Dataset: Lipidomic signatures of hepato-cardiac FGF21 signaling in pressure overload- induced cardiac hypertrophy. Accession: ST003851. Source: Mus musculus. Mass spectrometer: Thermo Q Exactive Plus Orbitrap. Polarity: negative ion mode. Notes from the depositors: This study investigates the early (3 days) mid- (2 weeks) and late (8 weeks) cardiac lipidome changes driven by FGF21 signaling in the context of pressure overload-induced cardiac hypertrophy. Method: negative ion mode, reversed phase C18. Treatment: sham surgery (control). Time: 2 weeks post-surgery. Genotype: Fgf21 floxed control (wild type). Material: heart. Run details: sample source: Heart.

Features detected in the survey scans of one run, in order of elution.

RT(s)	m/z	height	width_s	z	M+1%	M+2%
231	276.992	6.5e4	25	-	-	-
231	367.021	6.4e4	11	-	-	-
232	369.036	9.1e4	8	-	-	-
232	340.941	8.9e4	69	-	-	-
232	186.998	8.8e4	15	-	-	-
232	283.265	8.4e4	6	-	-	-
232	469.030	7.6e4	16	-	-	-
232	218.988	1.3e5	163	-	-	-
233	212.997	8.8e4	29	-	-	-
233	611.034	6.9e4	15	-	-	-
234	409.206	2.0e5	5	-	-	-
234	230.988	7.5e4	4	-	-	-
236	870.531	1.1e5	6	1	59	-
244	300.785	9.0e4	46	-	-	-
245	793.504	2.3e5	7	1	46	14
247	867.520	1.4e5	6	1	54	14
247	782.478	9.7e4	6	1	56	-
247	843.519	8.5e4	6	1	64	-
250	905.520	6.8e4	7	1	58	-
250	819.520	1.2e5	6	1	49	-
253	417.876	8.8e4	103	-	-	-
253	764.467	9.1e4	6	1	37	-
254	880.515	1.9e5	10	-	-	-
256	220.887	1.5e5	6	-	-	-
256	222.884	9.9e4	4	-	-	-
258	846.530	2.9e5	8	1	53	17
265	881.520	3.0e5	7	1	46	17
265	894.588	1.1e5	8	1	53	-
265	910.583	8.0e4	12	-	-	-
266	856.513	1.0e5	16	-	-	-
268	817.504	1.2e5	7	1	49	-
269	401.881	3.0e5	83	-	-	-
269	243.899	1.1e5	122	-	-	-
269	1021.476	7.1e4	9	1	66	-
270	821.591	1.3e5	6	1	43	-
270	795.520	7.8e4	6	-	-	-
272	717.472	6.4e4	8	1	53	-
273	277.875	1.0e5	68	-	-	-
274	402.881	1.0e5	56	1	31	-
274	219.832	1.6e5	69	-	-	-
274	882.551	7.9e4	6	1	84	-
274	212.997	6.8e4	15	-	-	-
275	806.499	2.4e5	12	1	54	-
275	197.856	7.8e4	123	-	-	-
278	761.546	7.7e4	7	1	49	-
279	806.536	1.6e5	9	1	44	-
280	804.520	1.0e5	8	1	36	-
280	652.457	1.7e5	9	1	42	-
281	244.897	9.9e4	112	-	-	-
281	832.516	6.2e4	9	-	-	-
284	446.804	8.0e4	31	-	-	-
284	349.817	1.1e5	30	-	-	-
284	212.997	8.0e4	9	-	-	-
285	845.518	1.6e5	7	-	-	-
285	359.846	1.4e5	35	-	-	-
285	322.798	8.3e4	33	-	-	-
285	183.916	7.0e4	77	-	-	-
285	473.823	6.2e4	20	-	-	-
286	933.424	1.5e5	6	1	59	-
286	255.006	7.2e4	28	-	-	-
286	417.001	6.2e4	6	-	-	-
286	332.827	1.9e5	10	-	-	-
286	216.846	9.3e4	37	-	-	-
286	230.988	8.1e4	4	-	-	-
287	287.904	2.2e5	83	1	23	-
287	860.546	1.2e5	7	1	54	-
287	1071.491	1.0e5	9	1	57	-
287	358.848	8.8e4	36	-	-	-
287	762.509	6.9e4	12	-	-	-
287	243.914	7.2e4	35	-	-	-
289	324.795	7.3e4	31	-	-	-
290	230.988	8.2e4	6	-	-	-
290	324.895	6.4e4	13	-	-	-
290	898.562	1.8e5	8	1	62	18
292	834.531	1.4e5	8	1	53	-
293	825.539	9.7e4	4	-	-	-
293	984.444	6.3e4	5	1	57	-
295	874.562	1.2e5	8	1	64	-
295	795.520	6.5e4	7	1	58	-
295	971.460	9.5e4	7	1	48	-
295	230.988	7.8e4	20	-	-	-
296	743.488	1.2e5	7	1	37	-
297	229.861	1.3e5	69	-	-	-
298	283.782	1.0e5	69	-	-	-
299	178.977	8.8e4	75	-	-	-
300	973.476	6.8e4	6	-	-	-
301	856.551	1.3e5	7	1	49	-
304	183.855	7.5e4	40	-	-	-
304	212.997	7.4e4	4	-	-	-
304	240.990	6.6e4	76	-	-	-
304	772.494	1.0e5	6	1	58	-
304	314.861	9.0e4	16	-	-	-
304	804.499	8.4e4	7	1	55	-
305	301.012	8.2e4	95	-	-	-
306	230.988	8.1e4	18	-	-	-
307	301.956	1.5e5	21	1	30	-
307	749.546	1.0e5	8	1	40	-
308	227.907	7.4e4	70	-	-	-
308	778.504	6.5e4	6	-	-	-
308	860.546	2.6e5	8	1	56	22
308	816.520	1.3e5	7	1	54	-
308	451.003	7.8e4	67	-	-	-
309	996.477	9.0e4	10	-	-	-
309	794.535	8.4e4	8	-	-	-
309	858.566	7.2e4	10	-	-	-
310	997.476	1.5e5	12	-	-	-
310	194.988	9.4e4	57	-	-	-
311	962.523	6.3e4	12	1	61	-
312	559.041	7.7e4	25	-	-	-
312	998.477	6.6e4	13	-	-	-
312	786.509	8.0e4	8	1	71	-
313	245.004	8.9e4	34	-	-	-
313	908.583	1.4e5	7	1	59	31
314	916.572	6.4e4	5	-	-	-
315	212.997	8.1e4	3	-	-	-
315	960.443	7.1e4	7	-	-	-
316	832.515	2.9e5	8	-	-	-
317	401.042	7.9e4	59	-	-	-
317	335.014	7.1e4	37	-	-	-
317	397.011	6.5e4	61	-	-	-
318	736.494	2.3e5	7	1	42	-
318	205.009	1.0e5	50	-	-	-
318	245.004	1.0e5	9	-	-	-
318	647.053	6.7e4	92	-	-	-
318	459.028	6.2e4	72	-	-	-
318	250.995	1.5e5	140	-	-	-
318	387.027	1.2e5	89	-	-	-
318	224.995	9.0e4	16	-	-	-
318	217.009	7.4e4	89	-	-	-
318	577.032	7.2e4	83	-	-	-
318	707.053	6.2e4	12	-	-	-
318	381.037	6.2e4	8	-	-	-
319	340.860	2.0e5	6	-	-	-
319	842.535	1.2e5	7	1	63	-
319	201.940	9.1e4	17	-	-	-
319	946.491	8.8e4	12	-	-	-
319	461.044	8.6e4	30	-	-	-
319	367.021	7.9e4	57	-	-	-
319	345.019	6.3e4	6	-	-	-
319	232.984	6.2e4	22	-	-	-
320	989.541	2.6e5	11	-	-	-
320	173.925	1.6e5	13	-	-	-
320	247.000	1.3e5	125	-	-	-
320	479.034	1.0e5	66	-	-	-
320	349.013	9.3e4	38	-	-	-
320	479.015	6.5e4	18	-	-	-
320	697.050	6.2e4	20	-	-	-
320	828.519	1.2e5	9	1	63	-
320	321.018	9.3e4	103	-	-	-
320	563.033	8.5e4	31	-	-	-
320	161.893	7.9e4	13	-	-	-
320	367.004	7.7e4	31	-	-	-
320	190.887	6.7e4	64	-	-	-
320	347.014	6.7e4	95	-	-	-
320	269.006	6.6e4	23	-	-	-
320	286.996	6.4e4	61	-	-	-
321	204.940	1.5e5	16	-	-	-
321	815.525	1.1e5	6	-	-	-
321	597.055	7.2e4	49	-	-	-
321	677.043	7.1e4	16	-	-	-
321	335.034	6.7e4	12	-	-	-
322	451.039	9.7e4	69	-	-	-
322	202.939	8.6e4	76	-	-	-
322	397.031	8.6e4	79	-	-	-
322	627.046	8.4e4	14	-	-	-
322	661.032	8.1e4	34	-	-	-
322	271.001	7.8e4	46	-	-	-
322	515.015	7.7e4	16	-	-	-
322	547.058	7.4e4	22	-	-	-
322	385.011	7.3e4	42	-	-	-
322	348.994	7.2e4	59	-	-	-
322	399.010	7.2e4	52	-	-	-
322	928.511	7.1e4	9	-	-	-
322	215.013	7.1e4	70	-	-	-
322	507.028	7.0e4	16	-	-	-
322	673.032	6.6e4	11	-	-	-
322	665.044	6.3e4	22	-	-	-
322	864.532	1.9e5	12	1	53	-
322	942.549	1.8e5	13	-	-	-
322	218.988	1.5e5	66	-	-	-
322	212.997	1.2e5	11	-	-	-
322	265.011	1.1e5	58	-	-	-
322	990.544	9.9e4	8	-	-	-
322	487.021	9.7e4	37	-	-	-
322	891.551	9.4e4	10	1	61	-
322	358.996	9.2e4	52	-	-	-
322	182.986	8.1e4	100	-	-	-
322	443.053	7.5e4	6	-	-	-
322	260.999	7.5e4	25	-	-	-
322	539.035	6.9e4	69	-	-	-
322	495.009	6.9e4	7	-	-	-
322	211.001	6.4e4	3	-	-	-
322	531.047	6.3e4	14	-	-	-
322	493.050	6.3e4	44	-	-	-
322	589.032	6.2e4	90	-	-	-
323	405.017	1.2e5	94	-	-	-
323	433.012	1.0e5	25	-	-	-
323	597.019	8.8e4	33	-	-	-
323	198.941	8.7e4	20	-	-	-
323	559.021	8.6e4	17	-	-	-
